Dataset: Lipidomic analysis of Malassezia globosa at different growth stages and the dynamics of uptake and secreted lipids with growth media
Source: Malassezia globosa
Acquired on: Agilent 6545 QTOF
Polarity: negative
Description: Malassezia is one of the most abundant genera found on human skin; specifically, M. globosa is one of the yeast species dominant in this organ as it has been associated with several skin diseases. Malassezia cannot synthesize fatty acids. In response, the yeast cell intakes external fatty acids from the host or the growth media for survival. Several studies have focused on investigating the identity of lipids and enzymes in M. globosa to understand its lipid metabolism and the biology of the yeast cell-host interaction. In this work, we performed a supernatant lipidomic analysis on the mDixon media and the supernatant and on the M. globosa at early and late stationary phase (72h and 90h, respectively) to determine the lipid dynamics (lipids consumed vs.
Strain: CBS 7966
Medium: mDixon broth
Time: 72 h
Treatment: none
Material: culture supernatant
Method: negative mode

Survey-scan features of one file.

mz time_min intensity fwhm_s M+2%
203.000 25.11 1.2e3 25 -
218.993 25.15 1.1e3 2 -
305.104 25.15 1.8e3 5 -
136.862 25.15 1.0e3 2 -
102.061 25.16 1.1e3 7 -
176.005 25.16 1.2e3 3 -
206.056 25.18 1.4e3 10 -
241.056 25.19 9.5e2 3 -
103.057 25.19 2.4e3 22 -
128.999 25.19 2.3e3 36 -
167.836 25.19 9.6e2 6 -
1036.994 25.19 9.3e2 6 -
357.986 25.21 1.1e3 2 -
202.002 25.21 1.2e3 3 -
202.019 25.21 1.0e3 10 -
131.052 25.23 9.7e2 5 -
190.004 25.24 1.6e3 4 -
292.055 25.24 1.5e3 2 -
102.957 25.25 1.5e3 4 -
444.321 25.25 1.0e3 3 -
158.976 25.26 9.7e2 3 -
415.308 25.27 9.2e2 2 -
132.015 25.28 1.7e3 1 -
288.112 25.30 9.6e2 2 -
415.311 25.32 9.1e2 4 -
289.109 25.34 1.2e3 3 -
955.971 25.38 1.7e3 45 -
112.006 25.40 1.1e3 5 -
129.976 25.40 9.7e2 6 -
284.268 25.41 1.1e3 7 -
117.000 25.42 1.8e3 4 -
129.002 25.44 1.0e3 5 -
128.999 25.46 2.0e3 13 -
175.003 25.46 1.2e3 8 -
415.309 25.46 1.0e3 4 -
161.063 25.48 1.1e3 6 -
251.056 25.50 1.2e3 7 -
116.928 25.51 1.3e3 4 -
415.317 25.51 1.3e3 6 -
114.005 25.52 1.0e3 7 -
180.973 25.52 1.3e3 5 -
102.957 25.52 1.2e3 3 -
190.019 25.54 1.1e3 4 -
415.311 25.56 9.5e2 4 -
187.003 25.58 1.2e3 3 -
191.016 25.58 1.1e3 11 -
233.009 25.59 1.1e3 4 -
102.005 25.60 1.5e3 5 -
112.006 25.60 1.2e3 2 -
218.993 25.60 9.9e2 10 -
139.007 25.62 1.5e3 12 -
168.836 25.62 1.0e3 2 -
242.175 25.63 1.0e3 3 -
117.000 25.64 1.2e3 7 -
147.009 25.66 1.4e3 4 -
241.057 25.66 1.2e3 3 -
136.862 25.67 1.0e3 6 -
129.004 25.68 1.0e3 7 -
203.018 25.68 9.3e2 3 -
358.982 25.71 1.1e3 3 -
147.064 25.72 9.6e2 3 -
177.002 25.74 1.3e3 6 -
225.026 25.74 1.1e3 3 -
202.999 25.74 1.1e3 7 -
417.322 25.77 1.2e3 4 -
162.007 25.78 9.6e2 1 -
165.001 25.80 1.1e3 6 -
357.987 25.81 1.5e3 5 -
358.985 25.81 1.1e3 4 -
454.291 25.83 1.3e3 2 -
316.948 25.84 1.9e3 24 -
115.002 25.85 2.2e3 7 -
119.052 25.86 9.5e2 7 -
289.107 25.88 9.1e2 4 -
112.007 25.91 1.3e3 3 -
144.052 25.92 1.7e3 12 -
166.041 25.92 1.1e3 8 -
217.055 25.92 1.3e3 6 -
134.895 25.95 1.2e3 3 -
128.999 25.96 1.8e3 8 -
104.001 25.96 1.7e3 3 -
251.056 25.96 9.2e2 4 -
175.004 25.97 1.3e3 3 -
241.058 25.97 1.1e3 4 -
161.063 25.98 1.1e3 6 -
415.322 25.99 1.1e3 3 -
417.320 26.00 9.6e2 2 -
203.001 26.00 1.1e3 11 -
203.017 26.00 9.7e2 5 -
102.061 26.02 9.6e2 2 -
186.007 26.03 1.2e3 6 -
725.644 26.03 1.2e3 8 -
177.001 26.05 1.4e3 4 -
315.075 26.05 9.4e2 4 -
358.983 26.06 1.1e3 12 -
131.052 26.07 1.0e3 2 -
169.834 26.08 1.3e3 4 -
726.646 26.09 9.6e2 9 -
446.319 26.09 9.6e2 7 -
255.234 26.16 9.7e2 6 -
